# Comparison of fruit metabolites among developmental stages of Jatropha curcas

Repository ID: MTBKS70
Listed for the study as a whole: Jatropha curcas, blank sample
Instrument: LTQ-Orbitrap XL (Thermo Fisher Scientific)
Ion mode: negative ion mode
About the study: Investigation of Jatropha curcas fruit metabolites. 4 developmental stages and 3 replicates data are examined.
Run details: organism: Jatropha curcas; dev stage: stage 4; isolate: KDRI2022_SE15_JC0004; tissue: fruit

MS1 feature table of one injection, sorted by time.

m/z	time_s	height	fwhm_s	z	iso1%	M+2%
1011.253	1002	3.6e5	9	1	55	16
413.165	1002	1.7e5	10	-	-	-
699.217	1002	7.9e4	65	-	-	-
799.061	1004	5.8e5	107	1	44	-
266.066	1004	1.7e5	9	-	-	-
1135.655	1004	9.7e4	39	-	-	-
187.061	1005	3.5e5	9	-	-	-
659.180	1005	2.2e5	14	1	39	-
189.076	1005	1.5e5	11	-	-	-
722.183	1005	1.2e5	16	2	108	-
398.108	1005	7.6e4	12	-	-	-
459.208	1007	5.6e5	11	1	15	-
375.108	1007	1.2e5	9	-	-	-
596.140	1009	1.4e5	9	2	55	-
468.161	1009	1.1e5	9	-	-	-
673.160	1011	3.8e5	9	1	34	-
601.155	1011	1.9e5	11	2	86	-
572.064	1011	1.5e5	149	-	-	-
227.055	1011	1.2e5	9	-	-	-
1203.316	1011	1.2e5	11	1	77	-
272.077	1011	1.1e5	7	-	-	-
688.136	1011	1.1e5	9	-	-	-
443.928	1011	7.9e4	37	-	-	-
393.139	1012	3.4e5	11	1	23	-
407.155	1012	3.0e5	11	1	19	-
741.186	1012	1.9e5	9	1	37	-
627.155	1012	1.2e5	12	-	-	-
345.118	1012	1.2e5	11	-	-	-
794.204	1012	1.0e5	7	-	-	-
522.183	1012	8.9e4	9	-	-	-
501.266	1012	8.6e4	7	-	-	-
451.123	1012	7.6e4	19	-	-	-
659.392	1014	6.8e5	515	-	-	-
329.087	1014	5.1e5	9	1	16	-
885.243	1014	1.7e5	11	-	-	-
145.050	1014	1.0e5	9	-	-	-
1012.274	1014	7.4e4	7	2	131	-
483.076	1016	5.7e5	12	1	22	-
373.113	1016	2.9e5	9	-	-	-
375.092	1016	2.7e5	9	-	-	-
416.155	1016	2.4e5	7	-	-	-
419.118	1016	1.8e5	7	-	-	-
493.155	1016	9.7e4	11	-	-	-
678.195	1016	8.3e4	9	-	-	-
725.191	1018	4.8e5	7	1	28	10
365.050	1018	7.9e4	9	-	-	-
891.244	1020	1.7e5	9	2	121	-
1042.793	1020	9.0e4	7	2	73	-
592.159	1021	5.3e5	11	1	24	-
289.056	1021	4.6e5	11	-	-	-
1303.368	1021	3.9e5	9	1	71	28
723.191	1021	3.1e5	11	1	44	-
323.134	1021	2.8e5	7	-	-	-
463.019	1021	2.0e5	11	-	-	-
409.149	1021	1.1e5	9	-	-	-
465.016	1021	8.3e4	11	-	-	-
795.212	1023	6.8e5	9	2	93	-
389.120	1023	4.9e5	9	1	13	-
674.183	1023	1.3e5	9	2	104	-
739.185	1023	1.1e5	9	-	-	-
792.299	1023	1.1e5	9	-	-	-
455.154	1023	1.1e5	7	-	-	-
497.128	1025	1.3e5	12	-	-	-
442.134	1025	1.1e5	7	-	-	-
199.073	1025	8.2e4	12	-	-	-
343.115	1025	8.1e4	7	-	-	-
600.146	1027	4.8e5	7	2	58	-
341.087	1027	3.4e5	12	-	-	-
547.185	1027	1.7e5	9	-	-	-
449.202	1027	1.7e5	10	-	-	-
577.144	1027	1.6e5	7	2	73	-
721.175	1027	1.5e5	10	-	-	-
418.045	1027	1.3e5	7	-	-	-
378.140	1027	1.2e5	9	-	-	-
633.121	1027	8.1e4	9	-	-	-
420.042	1027	7.7e4	7	-	-	-
744.263	1028	6.6e5	9	1	36	9
431.131	1028	3.7e5	9	1	17	26
615.123	1028	3.6e5	9	-	-	-
594.239	1028	3.0e5	7	-	-	-
458.150	1028	2.8e5	9	-	-	-
617.120	1028	2.4e5	9	-	-	-
251.113	1028	1.6e5	7	-	-	-
679.189	1028	1.3e5	7	2	69	-
333.191	1028	1.2e5	9	-	-	-
485.150	1028	8.8e4	7	-	-	-
633.071	1030	6.0e5	9	1	26	-
569.073	1030	3.1e5	139	-	-	-
402.166	1030	3.0e5	7	-	-	-
373.113	1030	2.5e5	9	-	-	-
671.324	1030	2.3e5	7	1	30	-
411.097	1030	1.3e5	16	1	21	-
589.248	1030	1.2e5	12	-	-	-
599.244	1030	1.1e5	7	-	-	-
155.071	1030	8.5e4	9	-	-	-
438.930	1032	5.8e5	193	-	-	-
552.191	1032	4.3e5	9	1	31	-
1033.408	1032	2.3e5	10	1	69	19
571.238	1032	2.2e5	9	-	-	-
423.051	1032	2.2e5	9	-	-	-
379.114	1032	2.1e5	7	-	-	-
817.476	1032	1.8e5	9	1	49	-
425.048	1032	1.6e5	9	-	-	-
365.051	1032	1.4e5	7	-	-	-
239.059	1032	1.3e5	9	-	-	-
445.127	1032	1.2e5	7	-	-	-
271.069	1032	1.2e5	9	-	-	-
383.145	1032	8.4e4	10	-	-	-
279.098	1032	7.3e4	19	-	-	-
769.202	1034	3.6e5	10	1	27	-
1303.768	1034	1.5e5	9	1	75	-
287.043	1034	1.1e5	12	-	-	-
691.207	1035	2.3e5	9	-	-	-
474.244	1035	2.0e5	10	-	-	-
299.077	1035	1.2e5	10	-	-	-
246.098	1035	9.7e4	11	-	-	-
659.181	1037	2.4e5	11	1	20	-
633.158	1037	2.2e5	9	-	-	-
801.270	1037	2.1e5	7	-	-	-
817.149	1037	1.9e5	9	1	32	55
792.301	1037	8.3e4	7	-	-	-
673.175	1039	5.6e5	7	2	76	-
946.290	1039	4.6e5	9	1	49	14
371.097	1039	3.0e5	11	-	-	-
519.053	1039	2.5e5	9	-	-	-
650.172	1039	2.2e5	7	2	81	-
832.185	1039	2.1e5	9	-	-	-
419.118	1039	1.4e5	9	-	-	-
493.155	1039	1.3e5	9	-	-	-
703.046	1039	1.1e5	7	-	-	-
885.243	1039	1.1e5	11	1	64	-
705.043	1039	8.1e4	7	-	-	-
337.092	1041	2.8e5	9	2	46	-
578.151	1041	1.4e5	7	-	-	-
619.128	1041	1.1e5	14	-	-	-
1157.310	1041	9.9e4	14	-	-	-
586.051	1042	5.2e5	9	2	69	-
541.053	1042	3.5e5	9	2	50	-
285.061	1042	3.3e5	9	-	-	-
158.082	1042	2.4e5	9	-	-	-
468.168	1042	1.6e5	7	-	-	-
721.175	1042	1.4e5	7	-	-	-
202.072	1042	1.3e5	7	-	-	-
375.129	1042	8.0e4	9	-	-	-
475.144	1044	6.0e5	9	1	25	-
627.566	1044	3.3e5	19	2	52	-
741.186	1044	2.8e5	12	1	32	-
563.048	1044	9.6e4	9	-	-	-
793.186	1044	8.1e4	12	2	142	-
493.043	1046	5.6e5	11	2	43	-
554.132	1046	5.5e5	9	1	26	-
613.110	1046	4.3e5	9	1	35	38
797.103	1046	3.8e5	9	1	41	69
1012.256	1046	1.3e5	9	-	-	-
1313.120	1046	1.2e5	18	1	45	-
289.071	1046	1.2e5	9	-	-	-
640.129	1046	1.0e5	7	-	-	-
649.154	1048	6.8e5	9	2	77	-
397.186	1048	4.4e5	9	1	21	-
672.157	1048	2.8e5	9	2	67	-
1155.274	1048	2.3e5	9	-	-	-
1299.316	1048	1.9e5	9	1	69	24
337.019	1048	1.8e5	11	-	-	-
209.045	1048	1.3e5	9	-	-	-
425.087	1048	1.3e5	9	-	-	-
678.196	1048	1.0e5	12	-	-	-
484.037	1048	8.5e4	12	-	-	-
449.129	1048	7.6e4	7	-	-	-
403.124	1049	2.9e5	9	-	-	-
639.119	1049	1.5e5	7	-	-	-
463.127	1049	1.0e5	7	-	-	-
706.577	1049	9.6e4	11	-	-	-
1256.139	1051	6.1e5	9	1	56	19
747.270	1051	2.5e5	9	1	29	-
190.054	1051	1.6e5	11	-	-	-
327.108	1051	1.5e5	9	-	-	-
656.056	1051	1.5e5	30	2	63	-
373.113	1051	1.2e5	7	-	-	-
234.044	1051	1.1e5	7	-	-	-
1029.265	1051	1.0e5	7	-	-	-
487.100	1053	6.1e5	9	1	23	35
671.092	1053	5.3e5	9	1	31	65
361.113	1053	3.1e5	9	1	17	-
903.254	1053	1.8e5	7	-	-	-
495.076	1053	1.1e5	12	-	-	-
541.118	1053	1.0e5	7	-	-	-
599.128	1053	1.0e5	9	-	-	-
297.097	1053	8.3e4	9	-	-	-
769.196	1055	4.6e5	9	1	42	14
514.118	1055	3.3e5	9	-	-	-
1072.300	1055	1.3e5	9	-	-	-
728.269	1055	1.2e5	11	-	-	-
319.096	1055	9.7e4	9	-	-	-
415.136	1055	9.1e4	7	-	-	-
306.145	1056	3.7e5	9	-	-	-
260.140	1056	2.2e5	9	-	-	-
467.155	1056	1.5e5	9	-	-	-
627.155	1056	9.8e4	16	-	-	-
722.183	1056	8.8e4	19	2	101	-
461.111	1058	3.5e5	9	1	23	-
359.097	1058	1.5e5	9	-	-	-
775.265	1058	1.2e5	9	-	-	-
625.102	1058	1.0e5	7	-	-	-
157.050	1058	9.0e4	7	-	-	-
537.196	1058	8.7e4	9	-	-	-
572.053	1060	5.5e5	9	2	53	-
672.242	1060	4.0e5	9	1	29	-
647.275	1060	3.5e5	7	-	-	-
725.193	1060	1.4e5	12	-	-	-
299.077	1060	1.3e5	9	-	-	-
543.103	1060	1.0e5	7	-	-	-
545.100	1060	9.4e4	9	-	-	-
691.206	1060	8.2e4	12	-	-	-
401.108	1062	3.4e5	9	-	-	-
387.129	1062	2.6e5	7	-	-	-
503.175	1062	1.7e5	14	-	-	-
475.144	1062	1.4e5	7	-	-	-
463.087	1062	1.2e5	9	-	-	-
492.035	1063	6.2e5	25	-	-	-
232.118	1063	5.7e5	9	1	12	-
609.144	1063	2.6e5	16	1	38	-
649.154	1063	1.4e5	18	-	-	-
581.227	1063	1.1e5	7	-	-	-
761.249	1063	1.1e5	10	-	-	-
163.957	1063	8.5e4	54	-	-	-
576.125	1065	5.1e5	9	2	57	-
318.109	1065	4.4e5	9	1	16	-
591.191	1065	3.8e5	7	1	22	-
1153.258	1065	2.7e5	10	1	58	-
403.040	1065	1.6e5	14	2	44	-
654.040	1065	1.3e5	16	-	-	-
492.143	1065	1.3e5	10	-	-	-
577.145	1065	1.2e5	9	-	-	-
967.066	1065	1.0e5	30	-	-	-
651.155	1065	1.0e5	7	-	-	-
584.106	1065	8.1e4	7	-	-	-
939.243	1065	8.0e4	7	-	-	-
237.043	1067	9.4e4	9	-	-	-
1151.067	1069	2.9e5	12	1	40	-
463.180	1069	2.8e5	11	1	24	-
575.030	1069	2.2e5	12	2	60	-
651.082	1069	1.5e5	18	-	-	-
814.211	1069	1.3e5	11	1	41	-
425.165	1070	7.1e5	7	-	-	-
492.536	1070	2.6e5	25	-	-	-
477.160	1070	1.5e5	11	-	-	-
557.019	1070	1.4e5	9	-	-	-
526.155	1072	5.0e5	9	1	24	-
566.024	1072	2.2e5	11	1	23	-
189.076	1072	2.1e5	9	-	-	-
633.071	1072	2.0e5	19	1	34	-
431.118	1072	1.9e5	9	-	-	-
428.193	1072	1.3e5	7	-	-	-
578.151	1072	1.0e5	23	2	71	-
145.050	1072	9.4e4	11	-	-	-
829.072	1074	9.8e4	26	1	36	-
435.222	1074	8.6e4	7	-	-	-
389.144	1076	5.5e5	7	1	19	-
611.160	1076	5.2e5	9	1	29	-
706.576	1076	2.6e5	9	2	66	-
128.959	1076	8.5e4	75	-	-	-
445.134	1078	5.0e5	9	-	-	-
341.087	1078	3.9e5	9	-	-	-
347.007	1078	2.7e5	11	1	21	-
483.030	1078	9.1e4	32	2	65	-
642.232	1079	6.0e5	11	1	31	-
587.254	1079	4.0e5	7	-	-	-
868.240	1079	3.5e5	11	2	84	-
1011.253	1079	3.0e5	14	1	57	-
513.092	1079	2.5e5	11	-	-	-
943.196	1079	2.0e5	7	1	52	-
329.100	1079	1.9e5	7	-	-	-
515.089	1079	1.7e5	9	-	-	-
491.045	1079	1.6e5	16	1	26	-
998.174	1079	1.6e5	12	1	50	-
473.186	1079	1.1e5	11	-	-	-
685.043	1079	1.0e5	11	-	-	-
345.118	1079	8.8e4	7	-	-	-
507.022	1079	8.6e4	7	-	-	-
869.035	1079	8.1e4	11	-	-	-
339.129	1079	7.7e4	9	-	-	-
1083.113	1081	3.7e5	9	1	57	-
795.211	1081	2.8e5	16	2	93	-
318.109	1081	2.7e5	9	-	-	-
467.035	1081	1.2e5	9	2	67	-
583.201	1081	1.2e5	9	1	31	-
356.119	1081	1.0e5	9	-	-	-
691.207	1081	8.4e4	11	-	-	-
636.029	1081	7.8e4	9	-	-	-
576.126	1083	2.0e5	11	-	-	-
498.016	1083	1.9e5	11	2	35	-
379.160	1083	1.2e5	14	-	-	-
818.214	1083	1.2e5	12	2	96	-
645.034	1083	1.1e5	7	-	-	-
319.139	1083	9.1e4	7	-	-	-
357.118	1083	9.0e4	12	-	-	-
704.211	1083	8.9e4	9	-	-	-
459.149	1085	7.2e5	9	1	20	-
363.141	1085	2.4e5	9	-	-	-
572.064	1085	1.2e5	39	-	-	-
355.102	1085	1.2e5	11	-	-	-
728.269	1085	1.2e5	9	-	-	-
317.136	1085	8.1e4	9	-	-	-
635.087	1086	1.9e5	16	-	-	-
747.269	1086	1.0e5	7	-	-	-
959.566	1086	7.9e4	23	-	-	-
950.088	1088	4.2e5	11	1	40	-
491.175	1088	8.6e4	9	-	-	-
793.185	1090	4.7e5	12	2	93	-
647.050	1090	1.2e5	7	-	-	-
461.165	1090	1.1e5	9	-	-	-
445.097	1090	9.6e4	11	-	-	-
215.032	1090	8.9e4	46	-	-	-
759.167	1092	3.9e5	12	1	40	34
360.177	1092	3.3e5	9	-	-	-
943.160	1092	3.1e5	12	1	47	61
958.061	1092	2.1e5	25	2	109	-
477.160	1092	1.6e5	9	-	-	-
1053.067	1092	7.9e4	16	1	52	-
1072.299	1093	5.6e5	12	1	57	17
597.181	1093	2.7e5	9	1	36	-
113.024	1093	1.7e5	130	-	-	-
199.061	1093	1.7e5	10	-	-	-
732.061	1093	9.8e4	12	2	71	-
816.189	1093	8.7e4	14	2	79	-
937.216	1093	8.5e4	7	-	-	-
417.139	1093	8.3e4	14	-	-	-
905.224	1095	1.1e5	9	1	63	-
786.187	1095	1.0e5	12	-	-	-
915.254	1097	5.4e5	11	1	47	16
439.160	1097	2.7e5	9	-	-	-
627.170	1097	2.0e5	11	1	38	-
1218.357	1097	1.7e5	9	1	61	-
562.040	1097	1.3e5	11	2	57	-
387.129	1097	1.1e5	9	-	-	-
650.795	1097	1.0e5	7	2	58	-
975.093	1097	8.6e4	18	-	-	-
926.243	1097	8.5e4	7	-	-	-
1113.124	1097	8.4e4	14	-	-	-
1089.217	1097	7.4e4	9	-	-	-
523.165	1099	2.0e5	7	-	-	-
503.139	1099	1.7e5	9	-	-	-
475.144	1099	7.3e4	9	-	-	-
1151.067	1100	6.9e5	12	1	56	20
674.201	1100	4.7e5	9	-	-	-
576.125	1100	2.8e5	7	2	49	-
545.061	1100	2.3e5	9	-	-	-
766.284	1100	2.0e5	7	-	-	-
361.069	1100	1.9e5	7	-	-	-
566.025	1100	1.3e5	9	2	51	-
453.152	1100	1.0e5	9	-	-	-
419.155	1100	9.0e4	7	-	-	-
575.030	1102	7.4e5	11	2	63	-
293.124	1102	3.1e5	9	-	-	-
547.058	1102	1.7e5	7	-	-	-
637.144	1102	1.1e5	7	-	-	-
639.141	1102	8.4e4	7	-	-	-
663.191	1104	7.4e5	7	1	36	-
315.025	1104	2.7e5	7	2	22	-
755.274	1104	2.3e5	9	1	38	-
774.187	1104	1.9e5	9	-	-	-
1214.305	1104	1.7e5	7	1	62	-
1061.289	1104	8.9e4	10	1	82	-
901.173	1104	7.9e4	10	1	68	-
631.223	1104	7.7e4	10	-	-	-
465.103	1106	3.4e5	17	1	25	-
744.080	1106	2.0e5	10	2	77	-
1095.732	1106	1.3e5	8	2	76	-
613.046	1106	9.1e4	14	1	29	-
919.249	1106	8.0e4	9	1	54	-
447.150	1107	5.0e5	14	1	26	-
1167.418	1107	3.8e5	14	1	53	17
337.100	1107	3.5e5	15	-	-	-
770.194	1107	2.8e5	7	2	76	-
803.202	1107	2.4e5	10	1	48	-
405.079	1107	1.6e5	12	-	-	-
337.078	1107	1.3e5	10	-	-	-
939.243	1107	1.0e5	5	2	87	-
913.130	1107	1.0e5	10	-	-	-
155.035	1107	8.8e4	10	-	-	-
1109.299	1107	8.7e4	7	-	-	-
561.055	1107	8.3e4	10	-	-	-
337.110	1107	8.2e4	8	-	-	-
557.061	1109	6.6e5	14	1	22	59
191.056	1109	6.6e5	12	1	9	-
844.241	1109	5.1e5	7	2	61	-
739.244	1109	5.0e5	8	1	30	-
675.693	1109	4.6e5	7	-	-	-
1013.291	1109	4.1e5	7	1	53	-
1000.227	1109	4.0e5	7	2	113	-
173.045	1109	3.7e5	12	-	-	-
493.079	1109	2.8e5	10	2	51	-
400.088	1109	2.7e5	14	1	18	-
119.050	1109	2.5e5	10	-	-	-
697.173	1109	2.4e5	10	1	38	-
427.087	1109	2.3e5	10	-	-	-
383.097	1109	1.7e5	8	-	-	-
373.069	1109	1.7e5	10	-	-	-
713.147	1109	1.7e5	10	1	43	-
1013.791	1109	1.7e5	7	2	129	-
